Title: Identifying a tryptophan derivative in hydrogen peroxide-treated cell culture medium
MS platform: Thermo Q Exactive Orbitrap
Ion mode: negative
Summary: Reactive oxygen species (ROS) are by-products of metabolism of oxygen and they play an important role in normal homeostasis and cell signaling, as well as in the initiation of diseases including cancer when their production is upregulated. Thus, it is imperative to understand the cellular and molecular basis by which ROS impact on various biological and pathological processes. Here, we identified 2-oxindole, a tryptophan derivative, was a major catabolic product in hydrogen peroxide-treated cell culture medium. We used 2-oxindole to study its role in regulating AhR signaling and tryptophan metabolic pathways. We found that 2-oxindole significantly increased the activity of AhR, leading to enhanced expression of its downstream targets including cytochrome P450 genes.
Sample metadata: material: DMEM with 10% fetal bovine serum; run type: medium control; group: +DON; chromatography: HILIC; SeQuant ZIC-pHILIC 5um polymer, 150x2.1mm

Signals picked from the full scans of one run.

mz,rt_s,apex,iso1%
175.062,940,2.8e4,-
118.040,940,2.6e4,-
159.067,940,2.4e4,-
94.996,941,5.0e4,-
310.902,941,3.5e4,21
68.013,950,2.7e4,-
162.066,950,2.1e4,-
386.034,955,3.2e4,38
391.051,956,1.8e5,5
93.018,956,5.1e4,-
389.044,956,4.1e4,24
579.028,956,2.1e4,-
129.018,958,2.7e4,-
91.005,959,2.1e4,-
93.018,962,5.1e4,-
240.871,964,5.5e4,-
94.992,965,1.4e5,-
238.870,965,3.3e4,-
237.871,965,3.3e4,-
236.870,965,2.2e4,-
114.935,966,9.9e4,-
234.872,966,3.1e4,-
176.941,969,3.2e4,-
158.943,973,5.0e4,-
83.024,976,7.7e4,-
224.916,979,2.5e4,-
93.018,982,4.8e4,-
94.992,987,1.5e5,-
93.018,989,4.9e4,-
94.996,990,5.3e4,-
192.919,991,2.7e4,-
152.970,1000,3.8e4,-
78.958,1002,6.9e4,-
94.963,1007,5.0e4,-
131.035,1008,3.6e4,-
80.964,1012,8.0e4,-
93.018,1012,4.9e4,-
134.960,1015,3.5e4,-
194.939,1016,4.7e4,-
272.883,1018,6.5e4,-
93.018,1018,4.8e4,-
114.935,1019,1.0e5,-
137.035,1020,2.2e4,-
165.019,1022,1.2e5,10
83.024,1024,1.1e5,-
132.056,1027,6.7e4,-
145.051,1027,6.2e4,-
163.062,1027,5.4e4,-
91.029,1027,5.0e4,-
122.035,1027,4.8e4,-
148.051,1027,4.5e4,-
131.035,1027,4.5e4,-
136.051,1027,3.8e4,-
134.035,1027,2.6e4,-
108.019,1027,2.5e4,-
159.067,1027,2.3e4,-
157.051,1027,2.3e4,-
90.009,1027,2.2e4,-
118.040,1027,2.1e4,-
175.062,1027,2.1e4,-
147.067,1027,2.1e4,-
94.996,1031,5.2e4,-
131.993,1033,2.9e4,-
93.018,1034,5.2e4,-
194.939,1034,4.4e4,-
150.937,1034,2.3e4,-
91.039,1040,1.1e5,-
94.997,1040,4.6e4,-
117.928,1041,4.1e4,-
216.919,1047,2.3e4,-
131.082,1048,5.3e4,-
94.992,1050,1.8e5,-
195.905,1051,6.0e4,-
94.963,1051,4.9e4,-
194.939,1055,4.6e4,-
94.997,1066,4.9e4,-
132.983,1066,2.5e4,-
194.939,1069,4.5e4,-
194.939,1076,4.3e4,-
134.864,1076,2.1e4,-
132.867,1077,3.7e4,-
188.954,1079,2.4e4,-
94.996,1081,5.1e4,-
91.037,1081,2.3e4,-
93.018,1083,5.2e4,-
114.935,1084,9.6e4,-
196.976,1088,2.1e4,-
195.905,1090,8.5e4,9
117.928,1090,6.1e4,-
192.910,1090,2.5e4,-
272.883,1091,9.8e4,-
91.029,1091,2.6e4,-
91.039,1092,1.1e5,-
192.910,1095,2.2e4,-
93.018,1097,5.9e4,-
98.966,1101,6.3e4,-
92.024,1104,4.5e4,-
83.024,1105,8.4e4,-
94.963,1105,4.9e4,-
194.939,1106,4.9e4,-
114.932,1112,4.1e4,-
94.996,1115,5.1e4,-
194.939,1119,4.4e4,-
83.024,1130,6.7e4,-
225.004,1131,3.0e4,-
114.935,1133,1.0e5,-
173.957,1136,1.5e5,-
155.946,1136,2.5e4,-
91.039,1137,1.4e5,-
91.005,1137,2.3e4,-
174.954,1138,9.5e4,-
203.088,1140,4.1e4,15
211.103,1141,2.3e4,-
319.064,1142,5.0e4,-
185.090,1142,4.7e4,-
219.066,1142,2.9e4,-
327.078,1142,2.8e4,-
105.935,1144,1.6e5,-
232.924,1144,1.6e5,-
96.984,1144,3.7e4,-
174.961,1144,2.2e4,-
146.965,1145,4.6e4,-
96.976,1149,1.6e5,-
94.997,1149,5.1e4,-
193.104,1149,2.6e4,-
93.018,1150,5.6e4,-
107.035,1150,5.1e4,-
91.006,1159,2.1e4,-
93.018,1163,5.4e4,-
91.039,1168,1.2e5,-
93.018,1177,5.1e4,-
194.939,1177,4.4e4,-
225.004,1178,2.1e4,-
107.035,1182,6.7e4,-
93.018,1183,5.2e4,-
94.963,1186,5.0e4,-
233.924,1186,2.3e4,-
172.916,1190,2.3e4,-
313.931,1192,1.1e5,16
236.953,1193,2.8e4,-
194.939,1200,3.4e4,-
146.965,1201,5.1e4,-
131.082,1202,1.1e5,-
182.115,1202,2.6e4,-
235.079,1202,2.6e4,-
138.092,1204,1.4e5,-
94.962,1204,5.0e4,-
205.094,1205,1.2e5,-
195.086,1205,8.2e4,-
182.109,1205,6.3e4,-
245.087,1205,3.5e4,-
223.092,1205,2.4e4,-
239.070,1206,2.5e4,-
91.039,1208,1.4e5,-
94.996,1209,5.2e4,-
94.963,1212,4.5e4,-
91.039,1217,1.5e5,-
93.018,1217,5.6e4,-
174.954,1218,7.3e4,-
91.005,1218,2.4e4,-
116.939,1219,2.1e4,-
94.997,1221,4.7e4,-
168.948,1232,2.5e4,-
93.018,1233,5.2e4,-
96.976,1241,1.5e5,-
93.018,1248,5.4e4,-
94.997,1248,4.8e4,-
76.990,1249,4.1e4,-
107.035,1254,6.4e4,-
93.018,1259,5.6e4,-
94.996,1260,4.9e4,-
91.006,1266,2.1e4,-
93.018,1267,5.5e4,-
194.939,1269,4.5e4,-
92.024,1270,4.1e4,-
107.035,1273,2.4e4,-
148.961,1274,5.1e4,-
188.954,1277,2.7e4,-
174.954,1284,6.6e4,-
93.018,1284,5.4e4,-
93.018,1295,6.0e4,-
580.260,1297,2.2e4,-
93.018,1301,5.4e4,-
75.993,1301,3.4e4,-
194.939,1303,4.6e4,-
174.954,1310,6.1e4,-
107.035,1310,2.7e4,-
93.018,1319,5.4e4,-
98.966,1319,5.2e4,-
174.954,1335,6.0e4,-
194.939,1337,4.0e4,-
392.864,1337,2.7e4,-
93.018,1338,5.6e4,-
132.867,1339,3.2e4,-
91.037,1339,2.5e4,-
91.006,1346,2.1e4,-
93.018,1348,5.8e4,-
92.024,1349,4.5e4,-
188.954,1350,2.4e4,-
94.997,1352,4.6e4,-
